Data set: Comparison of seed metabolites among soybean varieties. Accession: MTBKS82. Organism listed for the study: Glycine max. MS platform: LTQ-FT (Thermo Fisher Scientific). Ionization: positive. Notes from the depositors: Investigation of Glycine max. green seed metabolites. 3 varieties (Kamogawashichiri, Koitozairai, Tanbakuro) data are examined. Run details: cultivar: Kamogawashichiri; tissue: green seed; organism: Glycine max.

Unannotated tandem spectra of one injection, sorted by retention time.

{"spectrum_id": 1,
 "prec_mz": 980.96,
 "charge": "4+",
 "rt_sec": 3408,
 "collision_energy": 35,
 "peaks": [[926.67,142],[927.35,141],[929.56,186],[934.30,842],[935.51,158],[937.24,177],[943.95,129],[950.66,148],[951.81,170],[955.73,428],[956.74,324],[961.81,142],[1154.07,204],[1154.84,141],[1201.37,151],[1206.79,143],[1207.52,215],[1210.90,139],[1212.01,165],[1215.50,437],[1216.38,999],[1217.12,290],[1257.97,227],[1264.80,176],[1267.90,147],[1269.00,151],[1274.06,575],[1274.81,356]]}

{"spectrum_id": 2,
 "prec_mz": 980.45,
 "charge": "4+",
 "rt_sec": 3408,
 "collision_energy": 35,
 "peaks": [[906.19,169],[929.38,284],[930.29,181],[931.08,177],[934.01,924],[934.69,710],[935.54,174],[936.92,235],[942.50,180],[944.28,181],[948.28,168],[950.95,193],[955.22,273],[956.18,999],[1145.90,175],[1153.71,196],[1202.15,215],[1206.06,280],[1206.70,347],[1207.64,412],[1211.75,179],[1215.68,714],[1216.42,776],[1217.29,390],[1225.29,232],[1268.23,247],[1274.17,396],[1274.81,303]]}

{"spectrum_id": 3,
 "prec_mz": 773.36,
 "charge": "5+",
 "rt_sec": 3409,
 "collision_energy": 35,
 "peaks": [[753.88,153],[904.97,62],[924.63,42],[929.63,265],[930.50,95],[934.32,63],[937.08,40],[938.03,97],[941.56,999],[942.32,569]]}

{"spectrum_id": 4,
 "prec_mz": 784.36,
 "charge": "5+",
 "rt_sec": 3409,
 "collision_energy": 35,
 "peaks": [[765.01,62],[943.88,119],[944.77,118],[951.41,44],[952.24,58],[955.41,84],[956.26,999]]}

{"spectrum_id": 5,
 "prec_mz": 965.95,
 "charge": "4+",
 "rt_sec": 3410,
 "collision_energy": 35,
 "peaks": [[905.12,137],[906.06,173],[909.44,132],[913.06,134],[915.58,210],[919.97,732],[930.69,160],[936.64,185],[941.81,368],[942.64,149],[944.02,162],[950.94,270],[1154.00,360],[1155.00,285],[1183.12,252],[1184.06,138],[1193.18,135],[1200.95,160],[1202.12,176],[1206.69,278],[1209.75,164],[1215.58,212],[1216.26,999],[1217.02,208],[1248.95,183],[1254.81,309],[1255.51,536],[1256.56,205]]}

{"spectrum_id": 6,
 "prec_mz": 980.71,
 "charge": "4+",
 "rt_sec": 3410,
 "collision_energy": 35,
 "peaks": [[927.37,190],[929.49,166],[930.28,137],[934.33,933],[935.19,138],[944.36,177],[946.32,141],[951.62,211],[955.83,514],[957.66,188],[964.68,153],[1144.81,128],[1153.82,311],[1154.74,203],[1183.52,155],[1201.26,146],[1206.66,403],[1207.49,230],[1210.08,184],[1215.83,513],[1216.48,442],[1217.27,413],[1224.75,178],[1264.66,166],[1268.00,207],[1268.84,136],[1274.26,999],[1275.10,288]]}

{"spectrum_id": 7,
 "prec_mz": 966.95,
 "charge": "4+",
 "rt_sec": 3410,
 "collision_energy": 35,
 "peaks": [[904.40,229],[905.34,221],[912.70,302],[919.36,330],[920.10,899],[935.10,203],[937.40,225],[941.60,881],[947.31,154],[950.60,392],[951.42,386],[1154.09,318],[1167.47,146],[1173.55,206],[1182.84,235],[1183.83,203],[1193.40,185],[1205.86,305],[1206.90,623],[1210.59,316],[1215.96,999],[1216.76,809],[1239.29,378],[1248.89,169],[1249.67,319],[1250.62,200],[1255.07,905],[1255.94,306]]}

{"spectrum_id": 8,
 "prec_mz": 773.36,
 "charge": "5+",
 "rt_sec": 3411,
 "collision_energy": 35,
 "peaks": [[753.57,94],[905.34,51],[929.54,113],[930.21,120],[938.21,59],[941.10,116],[941.96,999]]}

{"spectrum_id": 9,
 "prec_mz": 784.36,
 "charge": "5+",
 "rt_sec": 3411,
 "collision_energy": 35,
 "peaks": [[765.05,64],[943.86,139],[944.69,61],[951.56,46],[952.47,72],[956.08,999]]}

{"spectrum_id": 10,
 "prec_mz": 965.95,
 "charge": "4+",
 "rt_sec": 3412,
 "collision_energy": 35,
 "peaks": [[912.93,168],[920.03,794],[921.10,115],[930.29,131],[941.62,479],[942.41,221],[946.83,208],[950.62,344],[951.50,242],[1132.89,125],[1154.10,203],[1161.75,136],[1170.35,223],[1183.16,144],[1187.66,161],[1193.77,178],[1200.19,132],[1205.68,190],[1206.68,326],[1207.47,125],[1215.95,999],[1216.78,590],[1217.79,159],[1239.34,233],[1249.30,147],[1254.90,689],[1255.68,347],[1256.54,137]]}

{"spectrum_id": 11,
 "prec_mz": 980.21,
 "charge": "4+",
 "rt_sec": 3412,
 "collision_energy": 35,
 "peaks": [[926.81,168],[927.94,123],[929.68,166],[934.04,697],[934.78,352],[950.90,423],[951.79,165],[955.70,300],[956.41,240],[957.18,129],[957.95,132],[1154.45,262],[1160.82,125],[1183.61,138],[1201.94,187],[1206.81,469],[1212.36,141],[1216.08,999],[1217.08,391],[1217.74,216],[1220.25,120],[1249.03,131],[1258.69,127],[1264.91,163],[1268.19,235],[1269.00,140],[1273.99,486],[1274.91,393]]}

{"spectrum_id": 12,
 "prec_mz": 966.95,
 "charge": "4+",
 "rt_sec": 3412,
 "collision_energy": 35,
 "peaks": [[894.92,223],[904.59,180],[905.44,242],[913.44,186],[919.73,502],[920.38,350],[935.03,157],[937.40,282],[941.26,495],[942.05,699],[950.96,338],[951.83,212],[1144.52,158],[1154.24,415],[1155.09,185],[1183.46,267],[1201.39,352],[1206.10,233],[1207.23,467],[1210.42,157],[1215.79,830],[1216.53,999],[1217.45,296],[1233.96,155],[1245.42,158],[1248.96,205],[1255.32,802],[1256.06,267]]}

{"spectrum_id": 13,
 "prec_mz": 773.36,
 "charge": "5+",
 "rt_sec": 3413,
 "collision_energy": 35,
 "peaks": [[753.75,108],[904.86,68],[929.86,336],[937.35,41],[938.10,63],[941.70,999],[942.46,313]]}

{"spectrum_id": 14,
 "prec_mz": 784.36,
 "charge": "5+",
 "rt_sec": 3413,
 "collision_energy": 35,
 "peaks": [[765.21,81],[943.87,120],[944.60,81],[948.96,48],[951.30,41],[952.50,59],[956.17,999]]}

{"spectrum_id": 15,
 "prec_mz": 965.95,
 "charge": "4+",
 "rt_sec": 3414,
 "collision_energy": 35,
 "peaks": [[904.25,138],[912.87,252],[919.88,923],[920.68,185],[922.99,258],[929.85,135],[934.66,187],[937.23,155],[940.82,227],[941.73,578],[944.28,210],[950.82,275],[1154.20,369],[1155.32,134],[1193.66,280],[1195.94,201],[1201.18,200],[1201.91,132],[1206.48,539],[1207.80,195],[1215.86,958],[1216.76,999],[1217.99,140],[1249.48,168],[1250.38,188],[1254.92,427],[1255.72,494],[1256.57,316]]}

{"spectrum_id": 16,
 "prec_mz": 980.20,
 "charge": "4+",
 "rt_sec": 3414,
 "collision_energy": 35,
 "peaks": [[927.13,97],[929.65,146],[930.31,164],[934.22,397],[935.10,102],[944.13,121],[948.77,149],[951.04,156],[951.94,196],[955.29,143],[955.91,184],[956.54,160],[957.30,196],[1154.14,284],[1154.88,121],[1183.01,158],[1193.01,101],[1201.98,148],[1206.81,192],[1207.73,207],[1209.57,99],[1211.79,152],[1216.09,999],[1217.02,583],[1267.94,126],[1273.72,174],[1274.37,564],[1275.29,202]]}

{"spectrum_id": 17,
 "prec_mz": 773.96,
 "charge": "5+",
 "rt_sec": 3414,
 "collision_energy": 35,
 "peaks": [[753.63,80],[929.35,61],[930.01,171],[938.04,53],[941.22,140],[941.96,999]]}

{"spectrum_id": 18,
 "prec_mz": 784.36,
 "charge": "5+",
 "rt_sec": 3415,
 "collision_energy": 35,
 "peaks": [[765.09,76],[943.79,112],[944.39,181],[949.10,62],[951.33,53],[952.20,71],[953.01,56],[955.68,484],[956.42,999]]}

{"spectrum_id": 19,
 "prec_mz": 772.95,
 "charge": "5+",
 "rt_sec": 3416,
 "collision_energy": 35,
 "peaks": [[753.72,76],[905.14,65],[929.44,46],[930.26,160],[934.82,46],[937.33,44],[938.28,82],[941.02,47],[941.96,999]]}

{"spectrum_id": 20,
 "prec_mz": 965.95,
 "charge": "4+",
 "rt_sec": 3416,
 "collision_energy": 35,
 "peaks": [[904.67,177],[912.49,147],[913.30,125],[919.63,431],[920.29,710],[926.50,118],[934.15,191],[935.06,118],[936.94,128],[938.01,119],[941.56,679],[944.14,169],[950.92,381],[1154.47,271],[1170.14,135],[1173.44,127],[1183.69,235],[1193.57,127],[1201.38,347],[1206.75,382],[1215.83,750],[1216.62,999],[1217.54,229],[1234.80,144],[1249.03,149],[1249.94,182],[1255.04,503],[1255.97,341]]}

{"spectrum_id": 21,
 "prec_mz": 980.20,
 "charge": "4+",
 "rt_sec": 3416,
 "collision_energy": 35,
 "peaks": [[927.15,255],[930.28,350],[934.16,702],[935.32,159],[948.53,278],[951.57,214],[955.90,472],[957.04,466],[961.49,287],[1140.01,163],[1154.11,281],[1156.45,156],[1160.95,155],[1170.13,151],[1177.65,196],[1201.04,307],[1205.71,182],[1206.60,394],[1212.86,172],[1215.92,999],[1216.74,863],[1225.49,179],[1259.12,236],[1265.05,198],[1268.13,159],[1273.88,478],[1274.54,395],[1275.42,212]]}

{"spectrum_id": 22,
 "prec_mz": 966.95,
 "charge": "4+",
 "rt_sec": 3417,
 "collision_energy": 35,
 "peaks": [[894.83,184],[905.02,227],[913.14,208],[915.37,148],[919.86,999],[920.76,117],[930.30,110],[935.10,195],[937.06,219],[941.13,131],[942.06,427],[944.07,216],[946.66,126],[950.57,178],[951.30,223],[1154.14,226],[1170.73,159],[1182.90,210],[1195.76,145],[1206.09,201],[1207.17,315],[1215.88,879],[1216.87,815],[1240.74,172],[1249.35,189],[1250.29,226],[1254.71,286],[1255.54,516]]}

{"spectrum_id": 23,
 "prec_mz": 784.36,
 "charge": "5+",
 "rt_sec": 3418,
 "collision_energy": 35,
 "peaks": [[765.01,143],[919.37,64],[938.55,53],[944.07,235],[944.88,78],[949.52,40],[952.16,65],[955.82,999],[956.60,725]]}

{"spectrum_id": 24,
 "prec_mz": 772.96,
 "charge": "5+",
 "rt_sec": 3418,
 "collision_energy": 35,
 "peaks": [[753.51,57],[905.16,43],[929.70,178],[930.46,46],[937.28,53],[938.12,53],[941.11,46],[941.83,999],[942.90,46]]}

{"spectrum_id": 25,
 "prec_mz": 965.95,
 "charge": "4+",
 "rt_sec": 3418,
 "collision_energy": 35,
 "peaks": [[895.48,109],[898.34,121],[904.74,118],[912.70,178],[919.54,216],[920.19,470],[934.08,121],[936.75,126],[941.19,345],[941.92,387],[950.77,384],[951.61,223],[1153.87,189],[1154.60,283],[1183.20,149],[1201.12,128],[1201.91,169],[1206.05,159],[1206.83,296],[1210.38,142],[1216.12,999],[1217.03,515],[1222.26,107],[1239.21,211],[1246.22,112],[1249.12,123],[1249.91,153],[1255.42,824]]}

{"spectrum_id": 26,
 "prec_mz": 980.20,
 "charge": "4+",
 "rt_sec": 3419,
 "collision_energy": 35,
 "peaks": [[930.96,120],[933.98,356],[934.67,394],[944.50,177],[950.82,180],[951.79,240],[952.79,139],[955.22,116],[955.97,524],[957.24,157],[962.32,126],[1145.00,119],[1154.18,230],[1156.50,147],[1196.26,144],[1201.84,136],[1202.95,160],[1206.76,170],[1207.75,160],[1212.35,208],[1215.91,999],[1216.81,691],[1224.84,164],[1264.65,122],[1268.29,152],[1269.18,140],[1274.07,541],[1274.93,331]]}

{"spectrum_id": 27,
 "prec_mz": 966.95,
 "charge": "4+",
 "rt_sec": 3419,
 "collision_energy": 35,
 "peaks": [[904.09,123],[919.92,879],[920.90,128],[934.38,232],[941.55,611],[942.35,146],[944.12,206],[946.22,133],[950.98,243],[1154.19,443],[1155.24,118],[1170.89,124],[1173.18,122],[1183.50,317],[1186.87,132],[1194.04,131],[1201.43,234],[1202.29,107],[1205.72,108],[1206.62,339],[1207.46,167],[1208.52,195],[1215.96,999],[1216.98,727],[1240.49,146],[1245.28,112],[1254.85,502],[1255.86,475]]}

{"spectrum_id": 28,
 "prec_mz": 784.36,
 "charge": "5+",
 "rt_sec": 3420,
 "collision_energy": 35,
 "peaks": [[764.62,101],[912.71,46],[919.17,41],[931.14,45],[938.08,87],[944.06,295],[944.89,64],[948.92,112],[951.39,93],[952.17,144],[952.90,67],[955.77,944],[956.54,999]]}

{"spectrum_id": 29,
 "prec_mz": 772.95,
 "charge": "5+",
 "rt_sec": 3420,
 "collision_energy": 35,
 "peaks": [[753.64,81],[929.71,183],[930.53,80],[937.67,45],[938.53,48],[941.12,67],[941.94,999]]}

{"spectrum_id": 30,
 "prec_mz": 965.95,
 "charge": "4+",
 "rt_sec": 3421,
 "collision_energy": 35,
 "peaks": [[904.95,343],[913.00,154],[915.43,164],[919.83,793],[920.68,337],[934.37,176],[937.98,234],[941.32,652],[942.14,289],[951.20,293],[1154.48,293],[1155.46,138],[1170.57,153],[1182.98,204],[1192.07,172],[1200.90,255],[1203.06,144],[1206.83,583],[1207.71,182],[1215.56,420],[1216.40,999],[1217.19,185],[1217.93,161],[1222.50,149],[1246.02,201],[1249.26,198],[1255.02,615],[1255.95,333]]}

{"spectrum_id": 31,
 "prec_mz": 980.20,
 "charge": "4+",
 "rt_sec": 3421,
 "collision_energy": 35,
 "peaks": [[934.05,549],[934.81,294],[942.23,174],[948.91,427],[949.90,230],[951.33,513],[952.38,266],[956.04,559],[957.20,277],[958.00,256],[961.39,184],[1153.81,195],[1154.66,247],[1161.29,206],[1192.05,173],[1200.41,192],[1201.54,198],[1202.26,223],[1206.31,221],[1207.36,317],[1208.14,208],[1209.90,205],[1215.55,530],[1216.26,999],[1217.26,244],[1239.51,228],[1265.31,230],[1274.12,884]]}

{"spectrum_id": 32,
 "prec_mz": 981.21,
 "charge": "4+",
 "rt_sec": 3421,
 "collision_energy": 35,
 "peaks": [[927.03,315],[929.51,195],[934.10,655],[935.06,236],[944.37,249],[948.79,222],[951.27,166],[955.72,148],[956.42,291],[961.86,177],[964.97,153],[1154.07,192],[1170.14,162],[1201.76,190],[1206.51,358],[1207.24,232],[1209.93,182],[1211.57,182],[1212.62,158],[1215.96,999],[1216.74,410],[1217.62,137],[1243.02,143],[1258.65,240],[1268.61,144],[1269.31,179],[1273.71,376],[1274.41,614]]}
